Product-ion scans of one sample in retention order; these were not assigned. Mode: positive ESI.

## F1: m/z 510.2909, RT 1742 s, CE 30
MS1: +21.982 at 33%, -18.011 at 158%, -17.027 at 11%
# Peak m/z|int
57.3607|1.000
176.9396|0.838
179.2302|0.938
281.1404|0.877

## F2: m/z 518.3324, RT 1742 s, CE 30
# Peak m/z|int
88.1119|1.000
136.1382|0.582
283.1888|0.531
383.0767|0.561

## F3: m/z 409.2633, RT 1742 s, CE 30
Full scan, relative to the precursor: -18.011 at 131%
# Peak m/z|int
50.3341|0.859
77.6492|0.968
86.4157|1.000
137.3495|0.805

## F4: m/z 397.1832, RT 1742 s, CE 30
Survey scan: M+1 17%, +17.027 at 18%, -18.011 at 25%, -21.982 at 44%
# Peak m/z|int
62.9779|0.982
148.8979|1.000

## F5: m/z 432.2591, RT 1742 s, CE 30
# Peak m/z|int
88.1122|1.000
99.0440|0.301
170.9158|0.191
221.7448|0.201

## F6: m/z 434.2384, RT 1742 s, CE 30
# Peak m/z|int
74.0967|0.730
88.1118|1.000
97.0648|0.790
99.0443|0.508
213.9056|0.421

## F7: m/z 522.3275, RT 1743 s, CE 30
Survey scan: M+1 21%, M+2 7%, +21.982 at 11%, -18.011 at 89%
# Peak m/z|int
88.1117|1.000
123.0801|0.418
260.9846|0.424
320.7191|0.416
327.3229|0.538

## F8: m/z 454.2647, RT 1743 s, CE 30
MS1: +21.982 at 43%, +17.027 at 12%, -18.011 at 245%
# Peak m/z|int
53.7669|0.832
75.4972|0.955
82.3485|0.961
100.3831|0.997
105.9130|0.878
161.9930|1.000

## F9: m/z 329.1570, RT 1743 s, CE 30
# Peak m/z|int
83.7860|0.998
88.3534|0.982
143.2939|1.000
196.0295|0.998

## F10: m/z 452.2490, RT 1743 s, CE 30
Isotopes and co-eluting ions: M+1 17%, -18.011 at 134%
# Peak m/z|int
56.8318|0.869
60.6679|0.914
165.3386|1.000
225.5522|0.802
396.7448|0.942

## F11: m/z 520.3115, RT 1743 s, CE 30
# Peak m/z|int
56.0042|0.850
61.4003|1.000
118.5320|0.816
220.9631|0.982
237.4103|0.813

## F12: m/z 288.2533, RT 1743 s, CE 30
# Peak m/z|int
88.0759|0.850
97.0641|0.340
99.0439|0.369
106.0862|1.000
170.0871|0.306
225.9473|0.306
225.9753|0.317
267.2559|0.354
288.2549|0.592

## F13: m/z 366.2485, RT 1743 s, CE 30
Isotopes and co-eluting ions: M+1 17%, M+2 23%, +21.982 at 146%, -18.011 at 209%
# Peak m/z|int
58.3579|0.851
59.4586|0.724
72.0186|0.720
144.0477|1.000
209.7761|0.783

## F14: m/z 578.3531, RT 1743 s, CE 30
# Peak m/z|int
102.1284|1.000
134.1750|0.940
137.0774|0.808
150.9064|0.887
318.7907|0.935
370.8932|0.973

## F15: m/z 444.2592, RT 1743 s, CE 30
# Peak m/z|int
52.7590|0.473
59.7215|0.424
73.7315|0.415
73.8935|0.480
74.5637|0.494
88.1121|1.000
90.9724|0.448
93.4834|0.426
105.7299|0.493
125.2108|0.450

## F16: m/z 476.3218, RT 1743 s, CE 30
# Peak m/z|int
74.0964|0.953
88.1124|1.000
97.0649|0.680
99.0439|0.862
133.8380|0.650

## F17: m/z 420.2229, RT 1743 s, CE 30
# Peak m/z|int
88.1120|0.877
97.0645|1.000
99.0444|0.810
101.0764|0.733
109.0645|0.631
111.1231|0.608
186.0678|0.625
201.8287|0.623
266.9124|0.669
383.7413|0.675

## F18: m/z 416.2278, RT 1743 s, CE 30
# Peak m/z|int
52.8201|0.542
59.0603|0.598
86.4486|0.515
88.1118|1.000
113.9262|0.465
136.6658|0.461
139.4051|0.456
164.3015|0.490
289.6178|0.439

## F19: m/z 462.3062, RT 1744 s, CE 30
# Peak m/z|int
88.1116|1.000
96.1258|0.341
99.0437|0.519
102.1282|0.603
123.1589|0.421
158.0592|0.469
236.0114|0.419
343.3167|0.479

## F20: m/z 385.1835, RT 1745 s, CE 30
# Peak m/z|int
88.1120|0.963
97.0647|0.760
102.1272|0.660
109.0647|1.000
113.0375|0.540
123.0415|0.674
137.0566|0.665

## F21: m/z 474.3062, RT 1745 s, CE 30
# Peak m/z|int
54.3320|0.509
84.1972|0.498
85.2049|0.575
88.1119|1.000
97.0651|0.800
146.3584|0.546

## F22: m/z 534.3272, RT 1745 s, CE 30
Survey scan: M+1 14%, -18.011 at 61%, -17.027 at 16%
# Peak m/z|int
99.0441|0.995
118.8381|0.836
123.0805|1.000
143.0721|0.704
307.8128|0.880

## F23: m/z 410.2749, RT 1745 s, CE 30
# Peak m/z|int
68.9844|0.825
85.0870|0.882
116.9493|0.847
120.0652|0.762
129.0696|0.790
184.0995|0.786
214.7734|0.977
407.4776|1.000

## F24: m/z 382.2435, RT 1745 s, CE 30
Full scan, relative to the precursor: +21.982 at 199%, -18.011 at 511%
# Peak m/z|int
53.0501|0.891
81.0158|0.878
95.5961|0.842
98.9993|1.000
103.2266|0.873
185.3027|0.935
200.5642|0.809
202.3831|0.806

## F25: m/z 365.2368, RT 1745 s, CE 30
# Peak m/z|int
50.5713|0.955
56.7608|0.974
59.0606|1.000
60.4044|0.881
62.3343|0.913
80.2078|0.906
97.0648|0.950
124.1990|0.885
241.4968|0.992

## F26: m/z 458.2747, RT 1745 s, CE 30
# Peak m/z|int
74.0968|0.609
79.8790|0.662
88.1119|1.000
109.0999|0.619
216.1157|0.620
390.3361|0.718

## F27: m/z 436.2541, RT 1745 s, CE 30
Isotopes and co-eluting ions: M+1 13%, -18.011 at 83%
# Peak m/z|int
57.9884|0.674
74.0963|0.714
95.0856|0.781
97.0647|0.831
113.0596|1.000
212.9208|0.778
369.8555|0.775
384.2129|0.780

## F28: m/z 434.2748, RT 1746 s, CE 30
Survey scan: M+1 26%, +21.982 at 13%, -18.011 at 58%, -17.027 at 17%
# Peak m/z|int
59.0018|0.320
70.0527|0.365
74.0963|1.000
83.1053|0.338
88.1119|0.829
169.0854|0.368
259.8632|0.349
346.0047|0.424

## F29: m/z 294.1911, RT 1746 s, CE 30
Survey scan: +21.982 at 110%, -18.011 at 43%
# Peak m/z|int
96.0493|1.000
97.0924|0.779
176.9584|0.817
183.7965|0.798

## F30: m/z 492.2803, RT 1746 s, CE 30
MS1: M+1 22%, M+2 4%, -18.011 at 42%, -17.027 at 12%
# Peak m/z|int
59.0604|0.915
74.0963|0.583
88.1122|1.000
97.0643|0.791
169.0851|0.464
357.1156|0.481

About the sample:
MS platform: Thermo Orbitrap ID-X Tribrid
Study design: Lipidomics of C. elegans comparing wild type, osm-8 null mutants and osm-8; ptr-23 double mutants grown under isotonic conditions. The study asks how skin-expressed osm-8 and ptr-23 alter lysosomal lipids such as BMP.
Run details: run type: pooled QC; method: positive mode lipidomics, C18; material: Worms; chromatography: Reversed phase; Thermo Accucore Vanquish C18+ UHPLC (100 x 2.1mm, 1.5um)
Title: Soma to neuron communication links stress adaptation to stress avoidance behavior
